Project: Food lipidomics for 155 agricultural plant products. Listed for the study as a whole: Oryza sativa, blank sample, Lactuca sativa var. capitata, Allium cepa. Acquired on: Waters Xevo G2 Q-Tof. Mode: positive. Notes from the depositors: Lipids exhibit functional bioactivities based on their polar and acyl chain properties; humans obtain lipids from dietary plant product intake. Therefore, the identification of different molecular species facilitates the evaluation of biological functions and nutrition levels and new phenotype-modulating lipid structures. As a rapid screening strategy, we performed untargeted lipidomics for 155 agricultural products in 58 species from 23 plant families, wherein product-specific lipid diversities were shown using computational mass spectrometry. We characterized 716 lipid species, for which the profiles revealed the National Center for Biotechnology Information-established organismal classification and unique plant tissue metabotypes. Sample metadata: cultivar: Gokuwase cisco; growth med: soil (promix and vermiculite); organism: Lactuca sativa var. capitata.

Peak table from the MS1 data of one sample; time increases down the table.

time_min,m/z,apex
2.70,968.5963,1.1e3
2.70,299.2024,6.9e2
2.70,367.2684,5.6e2
2.70,991.5640,4.9e2
2.70,271.1987,4.8e2
2.70,772.4708,3.9e2
2.71,1071.5494,1.5e3
2.71,209.1510,8.0e2
2.71,175.1506,6.8e2
2.71,211.1702,5.3e2
2.71,796.5059,5.0e2
2.73,659.4688,1.2e3
2.73,637.4525,8.4e2
2.73,771.5010,7.6e2
2.73,603.5111,3.7e2
2.76,810.5444,3.6e2
2.77,328.3165,7.3e2
2.77,593.4405,6.7e2
2.77,757.4671,3.8e2
2.80,190.9596,4.6e2
2.80,814.5643,3.5e2
2.83,822.5476,1.2e3
2.83,149.9299,8.7e2
2.84,527.4008,8.3e2
2.84,831.5506,5.8e2
2.84,170.1284,4.4e2
2.84,419.7739,3.5e2
2.84,444.3739,3.1e2
2.85,830.5609,1.1e3
2.85,163.1457,5.8e2
2.85,692.4589,3.7e2
2.86,747.4740,1.4e3
2.86,520.3539,8.3e2
2.86,846.5635,5.1e2
2.88,434.3002,1.4e3
2.88,747.4842,1.0e3
2.88,566.3876,1.0e3
2.88,184.0780,6.8e2
2.88,840.5377,6.5e2
2.88,492.3460,3.1e2
2.88,714.4830,2.9e2
2.89,412.7692,1.3e3
2.89,420.7732,1.0e3
2.89,730.4636,8.5e2
2.89,432.7832,7.4e2
2.89,492.3589,5.8e2
2.89,170.1230,4.1e2
2.91,856.5851,5.2e2
2.92,796.5378,1.1e3
2.92,1599.8409,7.3e2
2.92,756.5196,6.8e2
2.92,342.2640,5.6e2
2.92,770.5429,5.3e2
2.92,850.5295,4.8e2
2.92,170.1335,3.4e2
2.92,182.1267,3.3e2
2.92,856.5650,3.2e2
2.93,310.3097,8.5e2
2.93,790.5625,6.8e2
2.93,791.5381,5.1e2
2.93,865.5704,4.1e2
2.93,410.7730,3.7e2
2.93,842.5337,3.4e2
2.95,812.5372,1.5e3
2.95,609.4462,8.5e2
2.95,759.4719,7.3e2
2.95,188.9594,5.2e2
2.95,184.0713,4.3e2
2.95,629.4696,4.2e2
2.95,771.5308,3.5e2
2.97,866.5861,1.2e3
2.97,609.4606,1.0e3
2.97,810.5586,9.3e2
2.97,613.4865,7.7e2
2.97,795.5404,7.7e2
2.97,831.5046,3.5e2
2.98,780.5369,7.1e2
2.98,816.6365,6.0e2
2.98,429.7936,3.3e2
2.98,836.5674,3.1e2
2.98,802.5258,3.1e2
2.98,823.5247,2.8e2
2.99,363.2625,6.5e2
2.99,902.6073,6.1e2
2.99,867.5738,4.6e2
2.99,171.1508,3.5e2
2.99,207.1593,3.3e2
2.99,393.2713,3.1e2
2.99,341.3349,2.9e2
3.00,779.5206,1.3e3
3.00,790.5196,7.6e2
3.00,828.5442,6.8e2
3.00,798.5552,6.4e2
3.00,860.5656,4.8e2
3.00,601.5370,3.2e2
3.00,329.2939,3.0e2
3.00,509.3741,2.8e2
3.01,824.5692,1.4e3
3.01,184.0766,4.6e2
3.04,840.5359,6.1e2
